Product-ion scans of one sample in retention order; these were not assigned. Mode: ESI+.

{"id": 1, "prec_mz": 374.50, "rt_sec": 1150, "mz": [111.008, 112.893, 129.018, 139.002, 147.076, 149.022, 163.075, 185.080, 186.083, 221.156, 249.186, 259.153, 260.160, 266.997, 279.229, 287.146, 299.162, 323.254, 331.263, 335.252, 341.255, 347.275, 349.279, 353.259, 354.338, 355.073, 355.279, 356.386, 357.394, 358.240, 361.219, 362.231, 365.144, 365.272, 371.101, 371.246], "i": [80, 80, 585, 142, 107, 405, 241, 999, 169, 102, 75, 531, 79, 95, 143, 84, 102, 79, 200, 112, 85, 80, 219, 80, 82, 180, 144, 472, 84, 79, 362, 137, 82, 175, 94, 125]}

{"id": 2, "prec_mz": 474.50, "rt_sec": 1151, "mz": [184.073, 341.016, 341.311, 342.017, 377.309, 387.322, 401.315, 403.321, 405.334, 409.307, 411.323, 415.315, 419.316, 427.321, 429.092, 429.331, 431.323, 433.333, 437.326, 445.120, 445.330, 446.116, 447.351, 451.337, 453.333, 457.235, 458.315, 459.311, 461.319, 462.146, 463.337, 464.339, 465.348, 467.333, 469.198, 471.335], "i": [239, 788, 255, 263, 235, 427, 267, 244, 625, 262, 242, 243, 231, 399, 429, 480, 256, 231, 274, 719, 847, 304, 569, 371, 353, 430, 242, 269, 433, 229, 999, 522, 580, 261, 244, 227]}

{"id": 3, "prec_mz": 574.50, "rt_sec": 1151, "mz": [147.081, 162.954, 227.205, 283.056, 301.144, 302.147, 317.114, 319.226, 341.310, 359.156, 403.148, 503.257, 504.261, 537.409, 550.354, 550.625, 551.640, 552.631, 553.357, 555.358, 557.377, 559.322, 559.406, 561.349, 562.328, 563.212, 563.334, 564.329, 565.347, 566.349, 567.204, 567.350, 568.362, 569.440, 570.388, 571.350], "i": [137, 80, 45, 57, 196, 39, 179, 48, 41, 39, 144, 273, 76, 56, 42, 210, 108, 54, 73, 53, 72, 80, 67, 58, 999, 55, 455, 219, 187, 45, 80, 71, 84, 47, 63, 48]}

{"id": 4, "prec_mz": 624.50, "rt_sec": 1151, "mz": [147.079, 221.084, 281.049, 355.069, 356.068, 357.067, 435.347, 441.095, 557.159, 562.324, 575.252, 600.471, 603.310, 603.396, 605.419, 607.346, 609.444, 610.181, 610.421, 611.182, 612.178, 613.202, 613.340, 614.204, 614.444, 615.239, 615.446, 616.172, 616.435, 617.179, 617.429, 618.180, 618.392, 619.402, 621.375, 621.420], "i": [97, 150, 201, 487, 188, 165, 139, 102, 105, 247, 194, 109, 109, 109, 109, 103, 125, 999, 91, 576, 430, 524, 215, 201, 275, 90, 156, 658, 103, 159, 162, 104, 94, 156, 97, 91]}

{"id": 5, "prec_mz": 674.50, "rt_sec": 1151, "mz": [165.090, 184.071, 227.198, 291.270, 341.016, 383.198, 399.173, 425.342, 429.096, 443.347, 444.353, 461.359, 462.369, 562.331, 591.331, 616.184, 641.452, 651.308, 652.437, 653.286, 654.129, 654.425, 655.412, 656.351, 657.264, 657.366, 658.482, 659.386, 660.383, 660.473, 663.429, 664.434, 665.436, 666.434, 667.451, 674.500], "i": [730, 476, 170, 180, 178, 416, 230, 194, 234, 712, 290, 841, 223, 218, 155, 331, 396, 164, 399, 205, 169, 999, 632, 200, 188, 177, 336, 537, 183, 235, 307, 402, 379, 539, 214, 406]}

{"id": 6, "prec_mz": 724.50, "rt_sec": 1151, "mz": [184.072, 185.076, 383.200, 503.261, 562.328, 667.453, 682.461, 683.462, 691.434, 701.562, 702.500, 702.569, 703.572, 704.243, 704.574, 705.582, 706.590, 708.479, 709.421, 709.473, 710.183, 710.475, 711.395, 713.295, 713.370, 715.347, 717.412, 717.568, 718.535, 719.495, 719.570, 720.490, 721.385], "i": [880, 65, 87, 46, 67, 59, 69, 54, 61, 123, 61, 57, 999, 65, 431, 124, 44, 59, 52, 40, 40, 41, 48, 41, 69, 43, 52, 113, 78, 41, 52, 65, 50]}

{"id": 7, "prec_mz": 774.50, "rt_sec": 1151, "mz": [184.075, 281.049, 399.175, 562.326, 708.465, 752.423, 752.518, 753.503, 755.552, 756.526, 757.441, 758.227, 758.587, 759.220, 759.559, 760.228, 760.557, 761.260, 762.493, 762.558, 765.532, 766.394, 766.528, 767.472, 767.534, 768.491, 769.495, 772.186, 772.550], "i": [236, 227, 999, 362, 313, 279, 313, 593, 267, 384, 605, 350, 268, 700, 291, 397, 370, 210, 315, 454, 221, 349, 410, 293, 293, 209, 210, 223, 339]}

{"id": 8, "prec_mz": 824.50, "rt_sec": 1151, "mz": [184.072, 355.078, 399.185, 469.194, 531.280, 551.507, 562.326, 563.320, 577.528, 636.434, 741.528, 801.453, 803.423, 803.487, 803.621, 804.468, 805.428, 805.628, 806.575, 807.644, 809.489, 809.581, 810.541, 811.519, 812.203, 812.493, 812.656, 815.474, 816.501, 817.463, 817.664, 818.522, 822.601], "i": [381, 293, 309, 320, 270, 588, 999, 350, 512, 296, 441, 332, 333, 291, 440, 291, 398, 291, 458, 335, 293, 459, 738, 525, 460, 420, 273, 656, 336, 293, 400, 569, 551]}

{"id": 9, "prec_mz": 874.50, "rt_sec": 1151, "mz": [521.327, 544.518, 546.352, 562.325, 563.320, 577.515, 599.488, 603.530, 644.447, 674.400, 677.233, 678.395, 680.403, 720.385, 723.522, 734.377, 736.355, 850.548, 851.466, 853.536, 854.509, 854.601, 855.577, 856.622, 857.731, 858.525, 859.517, 860.542, 861.483, 862.584, 863.473, 864.521, 864.598, 865.387, 869.541, 870.554], "i": [238, 241, 315, 829, 247, 337, 229, 410, 225, 297, 215, 284, 216, 222, 250, 224, 225, 290, 424, 242, 243, 443, 579, 242, 321, 259, 273, 306, 305, 244, 243, 351, 243, 304, 999, 581]}

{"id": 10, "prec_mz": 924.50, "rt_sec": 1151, "mz": [546.359, 562.331, 563.325, 623.006, 627.523, 662.426, 752.328, 810.302, 868.248, 870.255, 883.570, 888.194, 897.553, 900.552, 901.384, 904.475, 905.410, 905.611, 906.877, 910.386, 911.554, 912.575, 913.404, 914.469, 915.505, 916.556, 918.952, 919.444, 919.513, 919.556, 920.000, 920.451, 920.518, 921.513, 922.014, 922.565], "i": [285, 681, 377, 272, 352, 281, 269, 345, 250, 270, 324, 325, 254, 327, 327, 291, 496, 255, 365, 256, 256, 329, 366, 330, 330, 277, 367, 392, 561, 300, 239, 368, 315, 500, 999, 796]}

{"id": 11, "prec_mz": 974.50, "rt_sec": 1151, "mz": [479.330, 503.262, 528.555, 546.342, 562.327, 563.340, 616.170, 738.343, 741.528, 826.283, 880.248, 898.158, 912.205, 918.154, 950.391, 951.466, 953.500, 956.164, 956.561, 957.570, 957.964, 958.099, 958.196, 958.553, 960.490, 963.553, 963.624, 964.576, 964.668, 965.547, 966.534, 966.620, 968.606, 972.171, 972.610, 972.856], "i": [213, 345, 242, 228, 764, 365, 295, 264, 268, 260, 206, 458, 252, 505, 300, 472, 454, 303, 215, 519, 387, 261, 280, 195, 391, 999, 456, 805, 259, 565, 478, 216, 303, 477, 390, 217]}

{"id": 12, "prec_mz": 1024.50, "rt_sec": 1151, "mz": [546.347, 562.326, 563.316, 942.194, 956.133, 959.512, 976.163, 1002.926, 1003.641, 1005.080, 1005.707, 1007.576, 1008.601, 1009.508, 1009.659, 1010.269, 1010.451, 1010.928, 1011.659, 1012.542, 1012.615, 1013.384, 1014.688, 1016.481, 1017.547, 1017.697, 1018.588, 1021.280], "i": [250, 999, 281, 199, 331, 232, 167, 441, 271, 238, 136, 649, 411, 170, 566, 238, 136, 274, 273, 205, 170, 205, 188, 155, 137, 292, 205, 137]}

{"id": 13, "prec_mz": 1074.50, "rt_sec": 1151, "mz": [503.256, 562.322, 563.320, 564.317, 741.560, 930.198, 960.137, 1050.618, 1051.554, 1051.621, 1052.635, 1053.515, 1053.578, 1054.501, 1054.601, 1056.490, 1056.566, 1056.703, 1057.374, 1058.286, 1058.687, 1060.940, 1062.615, 1062.720, 1063.646, 1064.544, 1064.632, 1065.563, 1066.788, 1066.919, 1067.205, 1068.643, 1069.227, 1070.709, 1071.491, 1072.523], "i": [180, 999, 308, 338, 168, 188, 305, 200, 302, 401, 883, 242, 302, 302, 200, 440, 241, 200, 480, 261, 200, 160, 160, 262, 201, 243, 161, 281, 182, 161, 281, 647, 161, 446, 546, 183]}

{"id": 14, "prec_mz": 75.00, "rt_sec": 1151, "mz": [51.021, 53.002, 53.041, 54.001, 55.053, 56.049, 57.058, 58.069, 58.868, 59.050, 60.047, 60.081, 61.030, 63.998, 65.039, 68.052, 69.045, 70.037, 70.066, 72.043, 72.080, 73.065], "i": [45, 146, 30, 37, 74, 62, 19, 99, 13, 999, 108, 75, 178, 20, 37, 45, 187, 14, 84, 11, 75, 57]}

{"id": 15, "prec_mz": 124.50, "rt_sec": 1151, "mz": [55.055, 56.049, 57.889, 58.064, 59.048, 59.072, 60.048, 65.038, 66.040, 67.047, 72.081, 73.063, 77.038, 79.053, 80.024, 81.069, 83.061, 89.058, 91.054, 93.032, 103.054, 106.064, 107.056, 107.070, 108.077, 109.009, 112.895, 114.088, 116.072, 118.051, 118.084, 119.083, 120.085, 121.026, 122.031, 122.094], "i": [77, 52, 68, 611, 352, 174, 71, 999, 89, 43, 116, 209, 113, 130, 168, 53, 38, 66, 134, 214, 46, 54, 43, 51, 69, 51, 52, 104, 94, 70, 934, 124, 97, 753, 93, 89]}

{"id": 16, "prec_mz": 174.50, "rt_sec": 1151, "mz": [55.054, 57.068, 65.037, 66.040, 67.054, 69.070, 73.064, 77.037, 89.057, 91.052, 93.031, 102.090, 105.069, 107.047, 107.075, 112.894, 115.056, 117.058, 118.088, 121.028, 128.059, 133.065, 135.043, 135.097, 149.023, 149.119, 150.025, 156.086, 157.089, 158.153, 159.097, 162.112, 163.123, 169.120, 170.093, 171.096], "i": [82, 115, 179, 68, 66, 65, 99, 132, 62, 86, 71, 128, 125, 189, 84, 67, 100, 95, 58, 269, 97, 180, 159, 96, 999, 66, 183, 73, 126, 480, 80, 106, 75, 79, 80, 83]}

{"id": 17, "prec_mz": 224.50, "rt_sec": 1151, "mz": [57.070, 65.039, 69.070, 73.065, 77.039, 95.084, 111.118, 112.896, 121.030, 129.070, 131.088, 133.101, 135.118, 141.001, 145.103, 147.117, 149.024, 150.029, 158.027, 159.064, 165.058, 175.152, 177.057, 177.132, 179.103, 203.060, 205.106, 205.159, 206.162, 207.170, 211.111, 214.091, 217.110, 219.175, 220.183, 222.115], "i": [63, 54, 43, 37, 47, 34, 43, 38, 154, 56, 40, 46, 39, 46, 51, 36, 999, 93, 36, 98, 69, 41, 53, 57, 40, 51, 43, 286, 65, 87, 42, 42, 74, 122, 173, 42]}

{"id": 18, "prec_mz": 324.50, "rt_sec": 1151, "mz": [59.061, 91.054, 92.055, 112.896, 114.894, 119.085, 147.079, 149.025, 163.078, 240.266, 262.757, 275.204, 279.164, 279.234, 280.230, 285.229, 291.232, 293.201, 295.230, 297.239, 301.143, 302.148, 303.144, 304.298, 306.208, 307.244, 310.234, 312.266, 312.323, 313.253, 314.337, 317.116, 318.119, 319.113, 319.227, 320.219], "i": [60, 100, 51, 71, 56, 49, 223, 119, 87, 148, 47, 64, 57, 249, 51, 49, 69, 64, 67, 114, 701, 132, 64, 227, 51, 113, 85, 52, 118, 108, 56, 999, 161, 153, 172, 69]}

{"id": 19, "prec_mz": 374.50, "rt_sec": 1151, "mz": [129.017, 139.001, 149.023, 157.012, 161.133, 163.075, 167.033, 185.081, 186.084, 199.073, 207.030, 221.154, 223.066, 259.153, 260.158, 266.998, 268.995, 281.048, 287.148, 299.161, 305.247, 331.261, 349.273, 353.273, 355.068, 355.282, 356.288, 356.389, 357.391, 358.239, 361.221, 362.228, 363.262, 365.270, 369.324, 371.100], "i": [780, 119, 402, 80, 95, 211, 93, 999, 121, 100, 108, 97, 96, 720, 113, 159, 78, 102, 117, 103, 77, 158, 135, 80, 190, 217, 109, 559, 139, 94, 564, 140, 104, 132, 82, 185]}

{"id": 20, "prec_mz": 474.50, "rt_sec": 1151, "mz": [147.066, 277.218, 341.016, 341.305, 342.015, 387.321, 403.327, 405.335, 406.341, 417.338, 419.322, 427.319, 429.088, 429.332, 430.341, 431.322, 433.335, 435.332, 437.330, 441.351, 445.118, 445.331, 446.335, 447.125, 447.347, 449.334, 451.343, 453.343, 459.311, 460.314, 461.322, 463.344, 464.348, 465.353, 469.196, 471.279], "i": [200, 182, 504, 167, 183, 509, 195, 520, 178, 167, 304, 304, 355, 330, 198, 217, 184, 196, 181, 152, 475, 473, 172, 156, 520, 301, 210, 167, 198, 185, 295, 999, 283, 223, 207, 157]}

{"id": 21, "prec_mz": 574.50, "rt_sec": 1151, "mz": [147.080, 162.956, 301.142, 302.144, 317.114, 318.118, 319.113, 319.226, 403.149, 503.250, 504.261, 517.390, 550.381, 550.628, 551.367, 551.628, 552.392, 555.232, 556.428, 559.396, 560.314, 561.339, 562.326, 563.332, 564.328, 565.345, 566.355, 567.207, 567.356, 569.437, 570.430], "i": [94, 48, 349, 61, 294, 64, 42, 47, 169, 182, 73, 46, 44, 236, 57, 95, 42, 50, 61, 48, 43, 109, 999, 437, 188, 226, 99, 60, 66, 66, 44]}

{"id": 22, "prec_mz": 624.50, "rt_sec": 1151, "mz": [221.083, 267.005, 281.048, 355.070, 356.068, 357.067, 435.346, 441.099, 546.354, 562.322, 575.261, 601.341, 602.291, 604.329, 604.440, 607.378, 609.209, 609.453, 610.185, 610.428, 611.181, 611.447, 612.172, 613.205, 613.350, 614.201, 614.457, 615.188, 615.359, 615.443, 616.171, 617.177, 618.396, 619.406, 620.417, 621.272], "i": [174, 102, 158, 512, 224, 115, 144, 133, 124, 154, 187, 101, 123, 143, 120, 111, 111, 133, 999, 132, 672, 108, 462, 485, 187, 295, 220, 168, 135, 111, 587, 283, 118, 109, 165, 105]}

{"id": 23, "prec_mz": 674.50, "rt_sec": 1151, "mz": [165.088, 184.072, 341.021, 355.068, 383.196, 399.175, 425.340, 429.084, 430.087, 443.349, 461.359, 462.373, 483.342, 562.323, 616.174, 617.173, 652.453, 653.326, 653.431, 654.415, 655.157, 655.428, 656.361, 657.342, 658.294, 658.480, 659.387, 662.392, 663.424, 664.465, 665.406, 665.464, 666.395, 667.470, 668.438, 674.502], "i": [588, 467, 208, 130, 371, 155, 170, 278, 170, 602, 826, 276, 133, 159, 237, 150, 176, 148, 151, 999, 278, 227, 139, 211, 128, 371, 356, 155, 324, 196, 140, 145, 251, 133, 151, 146]}

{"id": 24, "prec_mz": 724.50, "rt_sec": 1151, "mz": [184.074, 383.204, 399.179, 665.480, 666.427, 682.460, 687.434, 701.415, 701.566, 702.113, 702.500, 702.560, 703.392, 703.574, 704.575, 705.589, 706.586, 708.482, 709.440, 709.488, 710.460, 712.556, 713.363, 714.374, 715.332, 715.426, 717.585, 718.436, 718.562, 719.334, 719.529, 722.511], "i": [705, 111, 50, 52, 50, 57, 65, 56, 70, 55, 44, 58, 68, 999, 530, 112, 80, 118, 46, 68, 48, 76, 46, 48, 66, 50, 56, 42, 56, 48, 42, 75]}

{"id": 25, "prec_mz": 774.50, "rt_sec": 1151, "mz": [184.073, 281.048, 399.174, 401.178, 437.207, 501.299, 562.326, 577.519, 744.383, 751.410, 752.525, 752.643, 753.482, 754.542, 756.513, 757.552, 758.226, 758.401, 758.583, 759.231, 759.387, 759.525, 760.221, 761.231, 762.230, 762.568, 763.242, 764.486, 765.671, 766.420, 766.543, 767.417, 767.467, 768.525, 770.169, 770.555], "i": [199, 114, 999, 123, 141, 132, 316, 106, 154, 119, 187, 132, 180, 156, 185, 211, 356, 144, 120, 375, 156, 145, 253, 229, 127, 168, 164, 168, 127, 116, 279, 115, 164, 224, 128, 128]}

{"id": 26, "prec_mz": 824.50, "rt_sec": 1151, "mz": [184.074, 503.243, 551.483, 562.325, 563.333, 564.491, 577.205, 579.537, 726.590, 741.541, 788.571, 802.464, 803.591, 805.596, 806.438, 806.550, 807.603, 808.556, 809.239, 810.420, 810.556, 811.567, 812.504, 813.542, 814.555, 816.484, 816.640, 817.433, 817.654, 818.319, 818.477, 819.491, 820.425, 820.564, 821.583], "i": [453, 312, 327, 431, 230, 272, 260, 231, 259, 511, 236, 340, 412, 379, 310, 274, 275, 277, 480, 277, 999, 621, 498, 430, 240, 276, 206, 309, 309, 241, 311, 241, 416, 416, 344]}

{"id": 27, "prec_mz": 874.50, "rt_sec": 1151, "mz": [284.332, 551.502, 562.335, 563.330, 577.502, 578.509, 579.533, 599.496, 601.509, 602.463, 604.547, 607.562, 646.454, 660.429, 738.373, 776.343, 850.805, 853.460, 853.542, 854.586, 855.618, 856.325, 856.562, 857.330, 858.580, 859.556, 860.467, 862.655, 863.450, 863.507, 866.708, 867.472, 868.511, 869.555, 870.567, 871.569], "i": [259, 197, 439, 214, 329, 202, 203, 283, 389, 386, 258, 207, 322, 203, 199, 263, 367, 200, 261, 570, 231, 325, 276, 276, 323, 215, 233, 540, 232, 340, 280, 406, 218, 999, 657, 670]}

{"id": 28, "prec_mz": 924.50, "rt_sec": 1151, "mz": [562.323, 627.540, 638.412, 662.412, 664.426, 690.387, 692.391, 741.546, 808.293, 810.284, 898.187, 902.838, 904.016, 904.590, 904.837, 906.249, 907.231, 907.831, 908.498, 908.578, 908.859, 909.505, 910.607, 912.523, 913.531, 913.869, 919.521, 920.547, 920.922, 921.273, 921.558, 922.020, 922.491, 922.607], "i": [858, 366, 162, 165, 175, 180, 291, 175, 305, 218, 320, 230, 281, 474, 284, 360, 206, 167, 155, 179, 207, 194, 233, 257, 257, 155, 999, 481, 180, 232, 313, 494, 181, 156]}

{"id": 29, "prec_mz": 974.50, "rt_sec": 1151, "mz": [546.350, 562.325, 563.332, 565.323, 692.367, 694.362, 822.265, 828.280, 838.264, 858.235, 882.202, 902.172, 904.203, 951.454, 951.543, 952.494, 953.536, 953.676, 956.168, 956.619, 958.101, 958.175, 960.164, 962.476, 963.382, 963.564, 964.561, 965.527, 965.592, 966.936, 967.648, 969.162, 969.557, 970.624, 972.653], "i": [160, 561, 274, 99, 103, 125, 135, 113, 91, 92, 117, 126, 94, 145, 202, 339, 146, 113, 381, 177, 113, 129, 146, 162, 123, 999, 686, 351, 139, 113, 113, 229, 114, 130, 114]}

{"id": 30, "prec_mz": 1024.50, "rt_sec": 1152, "mz": [112.895, 546.375, 562.327, 563.334, 678.420, 908.238, 940.195, 946.218, 958.190, 1001.143, 1002.126, 1002.672, 1002.940, 1005.491, 1006.537, 1007.395, 1007.601, 1008.153, 1008.607, 1009.081, 1009.610, 1010.607, 1010.787, 1014.485, 1014.553, 1014.710, 1014.962, 1015.604, 1016.267, 1016.393, 1019.962, 1022.580], "i": [154, 244, 804, 438, 129, 298, 275, 138, 153, 125, 125, 346, 157, 439, 204, 251, 999, 238, 490, 189, 284, 315, 189, 158, 347, 221, 126, 126, 126, 126, 126, 158]}

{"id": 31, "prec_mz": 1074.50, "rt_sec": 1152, "mz": [562.320, 563.229, 563.326, 946.198, 969.265, 974.116, 992.107, 1041.297, 1050.950, 1051.611, 1052.364, 1052.623, 1052.932, 1053.533, 1053.599, 1055.335, 1056.904, 1057.097, 1059.532, 1060.799, 1061.537, 1062.409, 1062.587, 1063.968, 1066.773, 1067.608, 1070.621, 1070.760, 1071.506, 1072.540], "i": [801, 199, 783, 258, 366, 209, 581, 379, 218, 547, 272, 492, 762, 218, 494, 272, 273, 218, 218, 219, 219, 219, 492, 219, 219, 441, 439, 220, 999, 690]}

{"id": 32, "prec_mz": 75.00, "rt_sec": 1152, "mz": [50.015, 53.003, 53.038, 54.001, 54.042, 57.059, 58.872, 59.050, 60.047, 60.082, 61.028, 63.016, 65.038, 69.045, 70.066, 72.043, 72.080, 73.067], "i": [11, 82, 59, 12, 29, 16, 38, 999, 122, 12, 157, 32, 29, 168, 34, 20, 130, 14]}

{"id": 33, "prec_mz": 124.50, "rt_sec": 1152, "mz": [58.030, 58.066, 59.049, 59.073, 60.047, 61.029, 65.039, 66.045, 69.069, 72.082, 73.065, 77.038, 79.052, 80.027, 80.054, 81.071, 83.064, 91.056, 93.034, 93.060, 94.040, 95.084, 107.074, 108.080, 109.010, 110.058, 111.087, 114.090, 117.068, 118.087, 119.086, 120.083, 121.029, 121.081, 122.032, 122.097], "i": [45, 320, 274, 130, 49, 35, 984, 51, 67, 123, 130, 49, 77, 122, 36, 73, 37, 73, 288, 69, 39, 37, 94, 95, 77, 74, 37, 43, 41, 659, 116, 74, 999, 66, 80, 104]}

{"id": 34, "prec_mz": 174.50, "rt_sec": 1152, "mz": [59.049, 65.039, 73.064, 79.054, 91.056, 93.034, 93.062, 95.086, 103.048, 105.070, 107.049, 107.079, 112.894, 114.892, 117.074, 119.086, 121.029, 121.097, 122.030, 123.111, 128.064, 133.067, 135.045, 135.102, 149.023, 150.027, 151.031, 152.061, 158.104, 158.155, 159.149, 162.112, 163.040, 170.097, 172.104, 172.149], "i": [55, 157, 65, 50, 61, 64, 54, 51, 48, 84, 64, 56, 85, 47, 60, 50, 161, 97, 55, 64, 54, 122, 149, 65, 999, 215, 56, 47, 51, 489, 48, 92, 59, 83, 47, 63]}

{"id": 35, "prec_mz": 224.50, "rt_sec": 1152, "mz": [57.071, 65.039, 69.072, 73.067, 77.039, 91.055, 95.086, 109.099, 112.897, 119.085, 121.030, 129.131, 131.097, 133.102, 141.003, 145.102, 149.025, 150.027, 155.070, 158.031, 159.070, 165.056, 177.058, 177.129, 191.150, 203.060, 203.148, 205.160, 206.163, 207.033, 209.111, 211.071, 214.086, 217.107, 220.184, 222.116], "i": [44, 50, 21, 23, 21, 27, 24, 20, 28, 30, 136, 20, 33, 26, 24, 33, 999, 83, 27, 25, 56, 34, 24, 42, 28, 26, 22, 182, 32, 29, 25, 37, 21, 44, 55, 32]}

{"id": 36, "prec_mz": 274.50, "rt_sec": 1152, "mz": [57.071, 121.029, 149.024, 150.028, 151.029, 205.088, 206.092, 256.301], "i": [26, 40, 999, 124, 18, 67, 15, 14]}

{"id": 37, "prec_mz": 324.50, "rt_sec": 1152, "mz": [59.058, 81.068, 91.053, 107.085, 111.115, 112.895, 114.893, 119.084, 131.083, 133.096, 143.089, 147.079, 149.022, 152.067, 163.073, 199.163, 212.236, 215.027, 240.265, 279.229, 285.081, 297.244, 301.138, 302.144, 303.155, 304.298, 305.306, 308.170, 314.347, 316.283, 317.113, 318.114, 319.116, 319.223, 321.154, 321.279], "i": [65, 63, 210, 60, 90, 195, 73, 88, 82, 106, 92, 344, 338, 65, 99, 88, 80, 83, 152, 259, 63, 127, 680, 223, 76, 200, 99, 86, 64, 69, 999, 255, 162, 171, 67, 91]}

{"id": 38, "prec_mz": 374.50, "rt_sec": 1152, "mz": [111.008, 112.894, 129.019, 129.054, 139.002, 149.023, 163.074, 181.091, 185.080, 186.084, 199.071, 207.035, 221.155, 223.064, 225.060, 259.154, 260.157, 266.999, 281.054, 287.146, 331.266, 335.253, 341.101, 347.257, 349.274, 351.251, 355.070, 355.285, 356.290, 356.389, 357.391, 361.220, 362.227, 363.308, 365.282, 366.299], "i": [111, 81, 739, 76, 84, 383, 170, 69, 999, 107, 97, 94, 86, 86, 70, 670, 116, 81, 79, 139, 196, 70, 93, 70, 146, 79, 159, 132, 100, 451, 141, 479, 117, 108, 97, 85]}

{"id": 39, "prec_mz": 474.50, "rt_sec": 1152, "mz": [289.212, 319.246, 341.018, 342.018, 377.295, 383.298, 385.313, 387.324, 401.317, 403.323, 405.336, 417.318, 421.324, 427.322, 429.089, 429.329, 433.337, 437.331, 445.122, 445.330, 446.125, 446.340, 447.118, 447.347, 448.348, 451.346, 453.213, 453.355, 457.243, 459.319, 461.331, 463.339, 464.353, 465.338, 469.192, 469.315], "i": [179, 187, 500, 222, 200, 174, 171, 421, 291, 215, 372, 215, 177, 343, 354, 350, 193, 311, 671, 718, 230, 218, 188, 601, 284, 354, 212, 177, 310, 202, 257, 999, 278, 329, 232, 235]}

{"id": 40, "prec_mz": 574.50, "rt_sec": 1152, "mz": [147.078, 162.955, 279.157, 283.050, 301.140, 302.144, 317.114, 318.119, 319.112, 403.143, 503.248, 504.261, 505.390, 533.384, 550.621, 551.365, 551.626, 553.331, 553.406, 555.442, 556.403, 559.293, 559.387, 561.313, 561.436, 562.325, 563.326, 564.328, 565.340, 566.349, 566.437, 567.210, 567.369, 569.428, 570.419, 572.361], "i": [113, 57, 114, 64, 746, 152, 999, 267, 139, 176, 260, 85, 58, 68, 281, 106, 154, 84, 56, 55, 86, 61, 51, 106, 56, 934, 515, 248, 275, 84, 58, 57, 120, 65, 72, 60]}

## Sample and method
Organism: Homo sapiens
Acquired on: TripleTOF 5600+
Sample: clinical group: NASH with hepatocellular carcinoma; material: serum; method: SWATH positive mode
Project: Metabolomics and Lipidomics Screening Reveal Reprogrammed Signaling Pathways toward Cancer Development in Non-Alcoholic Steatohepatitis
